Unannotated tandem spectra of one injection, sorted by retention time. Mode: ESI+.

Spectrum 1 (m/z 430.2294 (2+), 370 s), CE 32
{249.0987, 999};
{110.0716, 848};
{221.1022, 768};
{201.1237, 748};
{129.1031, 274};
{72.0810, 272};
{631.3364, 245};
{176.0824, 243};
{84.0810, 181};
{229.1212, 180};
{70.0652, 173};
{136.0762, 164};
{156.1037, 153};
{632.3543, 134};
{367.4792, 117};
{63.8605, 107};
{79.2804, 99};
{80.8125, 99};
{66.3619, 98}

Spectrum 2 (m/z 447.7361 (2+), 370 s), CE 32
{434.2618, 999};
{129.1024, 808};
{391.7166, 546};
{84.0809, 423};
{110.0716, 339};
{70.0654, 210};
{86.0969, 159};
{430.1765, 158};
{249.1004, 157};
{240.1355, 134};
{429.1873, 121};
{220.1223, 114};
{112.0871, 112};
{221.1071, 110};
{302.7834, 94};
{72.0813, 92};
{248.1167, 89};
{433.2517, 76};
{543.3032, 74};
{88.0394, 73};
{120.0814, 69};
{84.0443, 65};
{249.1868, 63};
{216.1344, 60};
{628.3727, 57};
{272.1563, 55};
{223.4544, 53}

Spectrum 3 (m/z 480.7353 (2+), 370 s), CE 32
{84.0808, 999};
{187.1080, 464};
{436.3243, 337};
{120.0809, 311};
{129.1025, 296};
{110.0714, 291};
{72.0808, 284};
{70.0652, 185};
{351.2376, 185};
{215.1011, 175};
{84.0446, 165};
{85.0845, 160};
{462.3052, 158};
{532.2665, 139};
{746.3700, 133};
{647.3020, 131};
{409.1670, 131};
{86.0965, 129};
{339.1617, 122};
{473.9078, 116};
{268.1274, 108};
{186.1248, 103};
{101.1074, 95};
{474.2424, 90};
{604.8255, 80};
{193.1705, 76};
{169.0987, 70};
{747.3730, 65};
{194.1726, 65};
{403.2304, 63};
{127.0873, 59};
{112.0879, 58};
{240.1336, 53};
{333.2209, 53};
{102.0550, 53};
{441.5751, 50}

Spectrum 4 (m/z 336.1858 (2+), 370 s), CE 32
{304.1444, 999};
{302.8172, 299};
{110.0719, 283};
{303.2079, 198};
{275.4470, 185};
{455.3378, 173};
{84.0814, 164};
{191.4918, 158}

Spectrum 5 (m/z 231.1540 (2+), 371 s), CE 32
{222.1490, 999};
{200.1538, 737};
{84.0808, 404};
{173.1129, 278};
{144.1094, 257};
{166.1043, 251};
{222.6505, 220};
{213.1438, 197};
{165.1150, 169};
{55.0545, 155};
{200.6555, 152};
{187.1097, 151};
{86.0962, 140};
{151.1171, 131};
{191.1493, 128};
{69.0700, 118};
{113.0957, 111};
{382.2745, 104};
{131.0839, 87};
{156.1084, 83};
{426.2653, 82};
{204.1394, 76};
{345.2543, 74};
{157.1009, 71};
{201.1258, 71};
{179.1321, 62};
{166.6073, 58};
{93.0700, 56};
{270.1855, 52};
{294.1884, 52};
{173.6154, 51};
{119.5656, 49};
{144.6125, 49};
{67.0546, 48};
{226.1230, 46};
{97.0648, 45}

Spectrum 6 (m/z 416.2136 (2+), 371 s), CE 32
{187.1079, 999};
{72.0808, 370};
{403.2290, 363};
{215.1022, 258};
{617.3265, 240};
{518.2576, 148};
{142.0858, 113};
{274.1879, 102};
{127.0871, 92};
{104.1067, 70};
{169.0981, 61};
{184.0738, 57};
{188.1118, 57};
{404.2321, 50};
{239.1492, 50};
{287.1333, 49};
{618.3248, 49};
{186.0777, 37};
{175.1195, 31};
{309.1660, 31}

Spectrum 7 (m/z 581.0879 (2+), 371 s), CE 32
{120.0809, 999};
{110.0716, 748};
{570.2810, 615};
{129.1024, 608};
{570.4829, 553};
{84.0808, 389};
{84.0445, 389};
{570.0789, 280};
{570.6852, 270};
{101.0713, 163};
{86.0964, 162};
{136.0751, 135};
{235.1184, 113};
{534.0667, 102};
{319.1389, 100};
{216.0972, 98};
{105.0660, 96};
{187.1444, 92};
{102.0554, 90};
{566.6796, 87};
{570.8822, 86};
{565.2706, 82};
{643.8328, 80};
{121.0845, 80};
{573.8792, 77};
{526.2598, 76};
{652.8437, 73};
{534.2656, 72};
{567.0783, 71};
{240.1350, 68};
{207.1221, 66};
{573.6754, 64};
{566.8768, 63};
{574.0850, 61};
{83.0605, 58};
{605.3193, 55}

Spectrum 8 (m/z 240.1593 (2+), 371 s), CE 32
{222.1489, 999};
{200.1537, 587};
{231.1544, 255};
{222.6507, 240};
{84.0809, 182};
{144.1105, 152};
{200.6558, 111};
{209.1603, 106};
{166.1045, 105};
{165.1150, 90};
{151.1182, 84};
{226.0467, 79};
{173.1128, 78};
{55.0549, 65};
{231.6561, 60};
{86.0969, 59};
{187.1109, 59};
{69.0705, 55};
{382.2766, 54};
{213.1458, 52};
{113.0958, 48};
{302.8168, 47};
{131.0836, 44};
{229.0043, 44};
{129.1028, 38};
{191.1490, 37};
{242.0396, 33};
{135.1054, 33};
{227.0249, 32};
{213.6451, 30};
{228.0209, 30}

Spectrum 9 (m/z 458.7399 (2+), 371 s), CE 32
{227.1389, 999};
{255.1337, 372};
{204.0979, 345};
{112.1121, 284};
{370.1619, 270};
{209.1286, 177};
{369.1768, 162};
{187.0714, 146};
{86.0964, 143};
{170.0449, 93};
{228.1417, 92};
{441.1976, 82};
{166.0862, 72};
{114.0551, 71};
{120.0811, 66};
{87.0552, 49};
{124.0395, 46};
{129.1026, 45};
{167.1184, 43};
{186.0872, 37};
{440.2113, 37};
{186.1243, 37};
{145.0609, 36};
{201.1229, 35};
{256.1373, 34};
{70.0652, 34};
{371.1620, 33};
{351.1674, 33};
{352.1518, 32}

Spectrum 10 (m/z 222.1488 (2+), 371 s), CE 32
{225.0429, 999};
{222.1504, 101};
{227.0216, 97};
{213.1437, 69};
{207.0326, 67};
{84.0807, 52};
{200.1536, 35};
{144.1091, 30}

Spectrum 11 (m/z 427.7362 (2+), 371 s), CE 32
{84.0809, 999};
{427.7350, 643};
{419.2237, 383};
{110.0720, 312};
{70.0654, 209};
{419.7265, 204};
{129.1030, 201};
{418.7228, 130};
{120.0814, 110};
{84.0438, 105};
{195.0870, 105};
{302.8097, 102};
{471.0489, 95};
{86.0963, 94};
{367.2870, 93};
{538.4529, 89};
{86.9471, 81};
{66.3665, 78};
{93.8777, 74};
{187.2951, 71}

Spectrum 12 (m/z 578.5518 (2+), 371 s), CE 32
{110.0715, 999};
{86.0965, 607};
{129.1020, 562};
{120.0812, 483};
{84.0446, 476};
{84.0809, 446};
{101.0710, 238};
{136.0760, 229};
{187.1448, 197};
{197.1275, 181};
{147.0766, 156};
{201.1237, 152};
{668.3207, 145};
{130.0500, 145};
{667.9944, 142};
{701.3316, 125};
{157.0977, 108};
{668.6580, 94};
{662.3278, 91};
{216.0992, 89};
{781.3942, 88};
{185.0944, 86};
{235.1181, 85};
{571.2852, 82};
{282.2163, 80};
{627.9183, 72};
{129.0666, 71};
{654.3059, 71};
{83.0599, 68};
{195.0821, 68};
{526.2512, 66};
{430.2941, 64};
{156.0749, 63};
{227.1116, 60};
{102.0547, 59}

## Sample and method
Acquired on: Thermo Q Exactive HF-X Orbitrap
Study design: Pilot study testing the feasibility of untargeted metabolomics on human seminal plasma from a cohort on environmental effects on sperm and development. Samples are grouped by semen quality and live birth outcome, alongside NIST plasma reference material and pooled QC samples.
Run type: pooled QC
Sample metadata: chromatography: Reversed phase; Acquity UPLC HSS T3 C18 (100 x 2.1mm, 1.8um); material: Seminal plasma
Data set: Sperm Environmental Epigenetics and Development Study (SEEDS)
